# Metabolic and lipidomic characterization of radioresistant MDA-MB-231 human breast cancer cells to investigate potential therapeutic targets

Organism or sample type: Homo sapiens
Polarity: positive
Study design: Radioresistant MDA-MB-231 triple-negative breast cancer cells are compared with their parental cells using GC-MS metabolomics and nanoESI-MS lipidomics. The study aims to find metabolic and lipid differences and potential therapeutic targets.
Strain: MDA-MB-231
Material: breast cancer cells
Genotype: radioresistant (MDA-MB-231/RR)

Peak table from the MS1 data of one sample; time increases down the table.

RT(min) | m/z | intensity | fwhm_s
0.82 | 985.7 | 1.8e4 | 1
0.82 | 836.0 | 1.7e4 | 5
0.82 | 816.4 | 3.2e4 | 6
0.82 | 1037.1 | 2.6e4 | 2
0.82 | 790.2 | 2.3e4 | 3
0.82 | 595.7 | 2.2e4 | 7
0.82 | 693.0 | 2.2e4 | 4
0.82 | 684.9 | 2.1e4 | 10
0.82 | 776.1 | 2.0e4 | 6
0.82 | 640.0 | 2.0e4 | 12
0.82 | 1056.1 | 1.9e4 | 2
0.82 | 707.5 | 1.9e4 | 3
0.82 | 595.2 | 3.3e4 | 6
0.82 | 611.9 | 2.5e4 | 5
0.82 | 834.2 | 2.0e4 | 3
0.82 | 797.6 | 1.9e4 | 2
0.82 | 797.6 | 1.8e4 | 14
0.82 | 1129.7 | 1.8e4 | 2
0.82 | 754.5 | 2.1e4 | 4
0.82 | 703.4 | 2.2e4 | 7
0.82 | 719.7 | 2.2e4 | 3
0.83 | 1035.9 | 3.0e4 | 5
0.83 | 625.0 | 2.7e4 | 5
0.83 | 815.5 | 2.3e4 | 3
0.83 | 894.9 | 1.9e4 | 2
0.83 | 504.8 | 1.8e4 | 1
0.83 | 609.8 | 3.0e4 | 6
0.83 | 611.4 | 2.8e4 | 5
0.83 | 796.9 | 2.1e4 | 7
0.83 | 720.9 | 1.8e4 | 1
0.83 | 642.2 | 1.8e4 | 6
0.83 | 532.1 | 3.1e4 | 6
0.83 | 704.5 | 2.6e4 | 5
0.83 | 670.1 | 2.5e4 | 2
0.83 | 775.4 | 2.2e4 | 5
0.83 | 824.3 | 2.1e4 | 7
0.83 | 615.1 | 1.9e4 | 2
0.83 | 810.3 | 1.8e4 | 4
0.83 | 896.6 | 2.6e4 | 6
0.83 | 776.3 | 2.5e4 | 9
